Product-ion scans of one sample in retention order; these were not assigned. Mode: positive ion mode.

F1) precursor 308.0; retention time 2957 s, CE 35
280.1:999
266.0:568
245.1:122
244.1:919
238.0:33
223.1:21
216.0:24
209.2:87
208.1:85
202.1:296
180.2:34
175.1:84

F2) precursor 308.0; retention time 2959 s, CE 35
280.0:999
266.0:530
245.1:127
244.1:864
238.0:33
223.0:22
209.2:86
208.1:82
202.0:269
180.1:34
175.0:96

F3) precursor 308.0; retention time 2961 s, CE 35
280.0:999
266.0:527
245.0:135
244.1:838
238.1:33
216.1:25
209.2:83
208.1:72
202.1:277
180.1:34
175.1:79

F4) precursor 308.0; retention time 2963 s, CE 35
280.0:999
266.0:551
245.0:135
244.0:905
238.0:38
223.1:22
216.1:20
209.1:103
208.1:69
202.0:277
180.1:28
175.0:92

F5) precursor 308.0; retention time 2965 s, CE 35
280.0:999
266.0:560
245.0:123
244.0:945
238.1:29
216.1:25
209.1:97
208.1:82
202.0:295
180.2:31
175.1:79

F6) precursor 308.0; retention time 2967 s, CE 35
280.0:999
266.0:551
245.1:136
244.1:850
238.1:42
222.9:26
216.1:26
209.2:88
208.1:81
202.0:295
180.1:32
175.0:87

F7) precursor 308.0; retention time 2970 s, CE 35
280.0:999
266.0:512
245.1:122
244.1:848
238.1:22
209.1:83
208.1:79
202.0:257
180.1:29
175.0:78

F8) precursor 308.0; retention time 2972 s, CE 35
280.0:999
275.2:31
265.9:538
245.1:116
244.1:871
238.0:34
223.0:22
216.0:24
209.2:79
208.1:79
202.0:309
180.1:33
175.0:89

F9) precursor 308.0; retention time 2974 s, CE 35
280.0:999
275.2:41
266.0:544
245.1:127
244.1:892
238.0:36
223.0:23
216.2:20
209.2:103
208.1:79
202.0:285
180.1:34
174.9:88

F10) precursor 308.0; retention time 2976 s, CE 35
280.0:999
275.3:41
266.0:543
245.1:128
244.0:867
238.1:27
223.0:20
216.1:22
209.2:81
208.1:76
202.1:277
180.1:29
175.0:80

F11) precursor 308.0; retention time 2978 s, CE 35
280.0:999
275.2:36
266.0:543
245.1:129
244.1:857
238.1:23
222.9:24
216.1:21
209.1:83
208.1:76
202.0:307
180.1:33
175.0:86

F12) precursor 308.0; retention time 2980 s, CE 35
280.0:999
275.3:36
266.0:557
245.1:142
244.1:944
238.0:31
209.2:92
208.1:74
202.0:329
180.1:39
175.0:95

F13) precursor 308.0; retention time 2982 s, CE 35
280.0:999
275.3:23
266.0:520
245.1:127
244.1:827
238.1:28
223.0:21
216.1:24
209.1:86
208.1:71
202.0:273
180.1:31
175.0:90

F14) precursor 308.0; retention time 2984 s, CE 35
280.0:999
265.9:511
245.1:119
244.1:886
238.1:23
223.1:21
216.1:21
209.1:94
208.1:74
202.0:274
180.1:37
175.0:85

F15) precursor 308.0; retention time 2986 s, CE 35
280.0:999
266.0:527
245.2:126
244.0:927
238.1:27
223.1:22
216.1:25
209.1:85
208.1:78
202.0:280
180.1:33
174.9:94

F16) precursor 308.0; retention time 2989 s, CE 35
280.0:999
265.9:547
245.1:117
244.0:882
238.1:31
223.1:28
216.1:20
209.2:87
208.1:75
202.0:295
180.1:33
175.0:81

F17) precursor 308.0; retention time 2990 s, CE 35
280.0:999
265.9:571
245.1:129
244.1:880
237.9:31
216.0:22
209.1:89
208.1:74
202.1:285
180.1:30
175.1:75

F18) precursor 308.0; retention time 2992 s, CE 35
280.0:999
265.9:522
245.1:139
244.1:933
238.0:23
223.1:28
216.2:24
209.1:96
208.1:74
202.0:275
180.1:35
175.1:98

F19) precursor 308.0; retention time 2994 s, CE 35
280.0:999
265.9:567
245.1:128
244.0:927
238.0:35
223.0:22
216.1:24
209.2:90
208.1:74
202.0:273
180.1:35
175.1:81

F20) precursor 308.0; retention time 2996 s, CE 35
280.0:999
265.9:536
245.1:116
244.0:880
238.1:33
209.2:86
208.1:73
202.0:277
180.1:27
175.0:92

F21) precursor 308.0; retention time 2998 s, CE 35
280.0:999
266.0:551
245.1:135
244.0:899
238.0:31
223.0:22
216.1:25
209.2:104
208.1:79
202.0:292
180.1:42
175.0:94

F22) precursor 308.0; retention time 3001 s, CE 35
280.0:999
275.2:47
265.9:525
245.1:119
244.1:830
238.0:24
223.1:22
216.0:21
209.1:95
208.1:67
202.0:282
180.1:27
175.1:77

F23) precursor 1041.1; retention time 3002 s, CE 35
1019.0:999
997.4:619
982.5:375
969.3:99
951.8:936
949.8:329
927.0:106
925.6:339
841.4:206
833.5:175
821.4:113
802.1:303
758.9:394
741.6:284
737.4:585
714.3:116
710.2:141
595.6:227
593.8:186
563.4:209
510.1:98
505.5:445

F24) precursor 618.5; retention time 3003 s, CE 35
610.3:100
608.2:66
607.4:133
601.3:128
595.8:114
590.3:999
587.3:214
574.4:127
572.1:55
559.4:330
554.2:66
536.2:97
533.3:135
520.3:39
515.5:59
507.2:43
505.4:95
504.3:210
501.9:77
499.3:77
489.4:117
481.1:42
455.3:61
437.4:147
431.5:59
430.3:183
407.6:160
406.3:87
397.3:106
367.0:53
362.1:50
357.2:433
347.1:294
340.4:42
338.2:53
312.3:128

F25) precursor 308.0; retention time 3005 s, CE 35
280.0:999
266.0:525
245.0:127
244.1:923
238.1:32
223.0:22
216.1:22
209.1:91
208.1:66
202.0:281
180.1:34
175.0:88

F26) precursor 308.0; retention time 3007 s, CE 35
280.0:999
266.0:518
245.1:140
244.1:948
238.0:29
222.9:22
216.1:26
209.1:81
208.1:79
202.0:292
180.1:27
175.0:86

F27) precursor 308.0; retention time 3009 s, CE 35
280.0:999
266.0:479
245.1:127
244.0:926
238.1:33
222.9:28
209.1:90
208.1:83
202.0:297
180.2:34
175.0:85

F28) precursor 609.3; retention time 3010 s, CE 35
592.3:22
577.3:230
448.2:999
436.2:130
434.2:25
397.2:915
368.2:95
365.2:121
236.2:60
195.2:135
174.2:31

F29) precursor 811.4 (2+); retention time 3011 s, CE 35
1223.6:31
1222.6:81
1221.5:81
1166.6:52
1165.5:183
1164.5:202
1066.5:71
1065.5:91
995.5:31
994.5:52
801.8:79
794.1:61
793.3:106
789.0:58
788.2:259
780.3:26
737.9:36
737.0:999
736.3:584
728.6:35
727.8:59
723.1:141
722.5:84
681.0:122
680.2:718
671.3:23
667.0:29
666.2:189
538.3:30
456.3:25
308.2:38

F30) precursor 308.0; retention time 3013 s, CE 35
290.3:43
280.0:999
266.0:400
245.1:129
244.0:942
238.0:37
223.0:27
209.2:105
208.1:83
202.0:340
195.1:25
180.1:33
175.0:105

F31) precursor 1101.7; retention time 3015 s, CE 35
1083.6:297
1043.5:176
988.4:41
970.5:62
892.4:66
891.4:64
745.4:27
665.4:999
647.4:291
632.4:31
619.3:20
607.3:86
536.2:24
514.3:30
504.3:41
486.2:93
485.3:177
391.3:29
372.2:23
357.3:20
339.3:52

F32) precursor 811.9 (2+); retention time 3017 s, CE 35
1223.6:57
1222.6:80
1221.7:36
1167.6:21
1166.6:125
1165.6:207
1164.5:90
1067.4:45
1066.5:84
1065.5:48
996.5:22
995.5:45
994.5:28
803.0:22
802.2:82
794.5:45
793.7:95
789.5:42
788.7:284
737.5:627
736.8:999
728.7:55
727.8:31
723.6:83
722.9:137
681.0:331
680.3:544
667.6:20
666.6:160
665.9:37
456.2:24
308.3:35

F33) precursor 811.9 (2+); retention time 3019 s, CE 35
1223.6:39
1222.6:63
1221.5:20
1166.6:72
1165.6:142
1164.5:59
1067.5:31
1066.5:58
1065.4:30
995.5:27
802.5:52
801.9:20
794.7:38
793.8:68
789.5:39
788.6:169
738.1:97
737.0:999
728.6:38
727.8:28
723.6:61
722.9:81
681.0:230
680.3:351
667.1:67
666.2:96
308.3:21

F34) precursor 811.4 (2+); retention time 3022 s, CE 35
1222.6:54
1221.5:55
1166.6:37
1165.6:135
1164.6:132
1066.5:59
1065.5:60
995.5:28
994.5:29
801.8:49
793.7:100
792.9:24
789.0:49
788.2:182
737.5:180
736.7:999
728.5:36
727.8:45
723.5:30
722.8:121
681.5:32
680.5:368
679.8:231
667.0:23
666.2:148
308.2:26

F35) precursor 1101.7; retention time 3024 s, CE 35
1083.6:294
1073.5:23
1043.5:170
988.5:34
970.5:52
892.4:55
891.4:70
834.4:26
745.4:41
665.3:999
647.4:295
632.3:35
619.4:20
607.4:103
598.6:28
514.2:28
504.3:41
486.2:78
485.3:187
391.3:32
372.3:29
357.4:22
339.2:67

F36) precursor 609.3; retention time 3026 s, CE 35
592.3:29
591.3:22
577.3:221
448.2:999
436.2:130
434.2:28
397.3:822
396.4:64
395.2:25
368.2:94
365.2:122
236.2:72
224.2:20
195.1:141
174.1:23

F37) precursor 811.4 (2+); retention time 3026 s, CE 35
1222.6:81
1221.5:43
1166.5:48
1165.6:168
1164.5:129
1066.5:50
1065.5:52
995.4:31
994.4:36
802.5:29
801.8:52
794.1:52
793.3:64
788.6:188
787.9:48
737.1:999
736.3:308
728.5:34
727.8:35
723.5:40
722.8:129
681.0:143
680.2:560
667.1:41
666.2:163
308.2:30

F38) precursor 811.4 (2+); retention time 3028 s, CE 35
1222.6:53
1221.6:64
1166.6:31
1165.6:115
1164.6:156
1066.5:43
1065.5:65
995.5:23
994.4:41
801.7:57
794.1:44
793.2:69
788.6:125
787.9:92
737.5:174
736.6:999
727.7:41
723.6:21
722.7:138
681.0:76
680.1:509
667.0:21
666.2:135
308.2:26

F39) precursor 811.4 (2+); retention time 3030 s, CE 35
1222.6:64
1221.5:61
1166.6:42
1165.6:140
1164.5:140
1066.5:65
1065.5:57
995.5:33
994.5:32
802.1:56
794.1:63
793.2:68
789.0:45
788.2:177
737.5:214
736.7:999
728.1:64
723.6:24
722.8:136
681.0:93
680.2:499
667.0:41
666.2:131
456.2:22
308.3:27

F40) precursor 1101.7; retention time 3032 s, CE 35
1083.6:318
1073.5:22
1043.4:175
988.5:33
970.5:49
892.5:50
891.5:72
859.5:21
745.3:31
665.3:999
647.4:295
632.3:40
607.3:107
598.3:29
536.4:25
514.3:26
504.3:50
486.4:69
485.4:176
391.3:29
372.3:21
339.3:58

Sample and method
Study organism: Jatropha curcas
MS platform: LTQ-FT (Thermo Fisher Scientific)
Sample: organism: Jatropha curcas; isolate: KDRI2022_MSR1_SSP003; tissue: leaf
Dataset: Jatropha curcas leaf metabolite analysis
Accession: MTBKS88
